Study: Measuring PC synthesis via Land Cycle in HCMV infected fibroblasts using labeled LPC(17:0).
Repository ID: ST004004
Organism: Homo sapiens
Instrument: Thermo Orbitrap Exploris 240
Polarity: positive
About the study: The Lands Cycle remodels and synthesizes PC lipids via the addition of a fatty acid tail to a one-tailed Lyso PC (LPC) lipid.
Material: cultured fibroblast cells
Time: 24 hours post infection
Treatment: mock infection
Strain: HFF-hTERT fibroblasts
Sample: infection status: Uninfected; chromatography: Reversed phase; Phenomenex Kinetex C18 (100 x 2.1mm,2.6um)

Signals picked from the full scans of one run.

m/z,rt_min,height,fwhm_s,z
363.2529,5.62,8.9e4,21,-
772.5906,5.62,8.7e4,4,-
213.1849,5.62,8.7e4,4,-
664.5845,5.62,8.6e4,6,-
399.3274,5.62,8.0e4,4,-
809.6088,5.62,7.6e4,4,-
494.3113,5.62,7.6e4,4,-
504.4428,5.62,7.5e4,3,-
400.3422,5.62,6.8e4,8,-
415.3577,5.62,6.3e4,3,-
467.3515,5.62,6.1e4,4,-
436.3427,5.62,5.9e4,30,-
751.5720,5.62,5.8e4,6,-
384.3279,5.62,5.1e4,3,-
646.4728,5.62,5.1e4,7,-
472.4166,5.62,4.7e4,3,-
767.6344,5.64,2.4e5,4,1
798.7161,5.64,1.7e5,4,1
423.2677,5.64,1.2e5,4,-
299.2943,5.64,1.2e5,4,-
677.5820,5.64,1.1e5,7,1
511.2553,5.64,1.0e5,4,-
517.2895,5.64,8.1e4,5,-
516.2929,5.64,6.9e4,4,-
533.2368,5.64,6.7e4,5,-
443.3890,5.64,6.3e4,4,-
702.3992,5.64,6.2e4,7,-
445.2497,5.64,5.6e4,4,-
440.3582,5.64,5.6e4,15,-
537.1912,5.64,5.3e4,7,-
617.4659,5.64,4.9e4,22,-
471.2140,5.65,1.2e5,22,-
363.1566,5.65,1.1e5,49,-
692.4853,5.65,5.8e4,11,-
225.1962,5.65,5.4e4,17,-
311.2944,5.65,5.2e4,34,-
586.4523,5.66,8.0e4,33,-
298.3104,5.66,4.7e4,11,-
702.2128,5.68,1.7e5,6,1
483.3467,5.68,1.2e5,39,-
578.4175,5.68,1.0e5,8,-
534.4493,5.68,5.4e4,4,-
437.3236,5.68,5.1e4,6,-
382.1706,5.68,4.8e4,29,-
762.2168,5.68,4.5e4,30,-
494.4565,5.69,1.5e5,6,1
825.6763,5.70,2.0e5,4,1
394.3467,5.70,1.7e5,8,1
385.2948,5.70,1.5e5,5,-
342.3365,5.70,6.4e4,11,-
368.4249,5.70,6.0e4,11,-
780.5929,5.70,4.6e4,3,-
407.2768,5.72,1.8e5,3,1
486.4152,5.72,1.3e5,4,-
331.3206,5.73,3.6e5,5,1
411.3079,5.73,9.2e4,7,-
490.4464,5.73,6.3e4,7,-
743.5790,5.73,5.9e4,4,-
724.5114,5.73,5.7e4,7,-
374.3434,5.73,4.9e4,2,-
728.5879,5.73,4.6e4,10,-
883.7177,5.74,1.4e5,5,1
441.3549,5.74,1.1e5,4,-
502.4617,5.74,8.2e4,3,-
383.3308,5.74,7.1e4,6,-
423.3233,5.76,5.6e5,5,1
813.5994,5.76,6.0e4,4,-
336.3260,5.77,1.4e5,5,1
440.3021,5.77,5.9e4,19,-
1226.8071,5.77,4.9e4,3,-
240.2685,5.79,3.6e5,12,-
480.4410,5.79,7.6e4,5,-
540.5348,5.79,6.1e4,13,-
494.3604,5.79,4.8e4,5,-
941.7599,5.80,9.2e4,5,1
325.3100,5.80,8.5e4,4,-
719.6291,5.80,7.0e4,7,-
383.3156,5.81,8.1e4,4,-
674.5043,5.81,7.4e4,11,-
622.4438,5.83,4.6e4,7,-
496.4126,5.84,7.2e4,12,-
324.3260,5.84,4.8e4,11,-
417.2741,5.85,1.4e5,9,1
564.4022,5.85,5.7e4,9,-
596.5092,5.85,4.7e4,5,-
241.2719,5.87,6.8e4,13,-
798.5868,5.88,5.4e5,4,1
435.3216,5.88,3.9e5,9,1
261.1484,5.88,1.7e5,6,-
519.4882,5.88,8.5e4,4,-
465.3549,5.88,8.1e4,19,-
807.5504,5.88,6.8e4,7,1
438.3343,5.88,6.1e4,12,-
464.3733,5.90,5.1e5,4,1
490.3890,5.90,4.3e5,6,1
429.2400,5.90,3.7e5,7,1
266.2841,5.90,2.1e5,12,-
1169.7141,5.90,1.7e5,4,1
474.3788,5.90,7.6e4,27,-
1191.6961,5.90,6.2e4,5,1
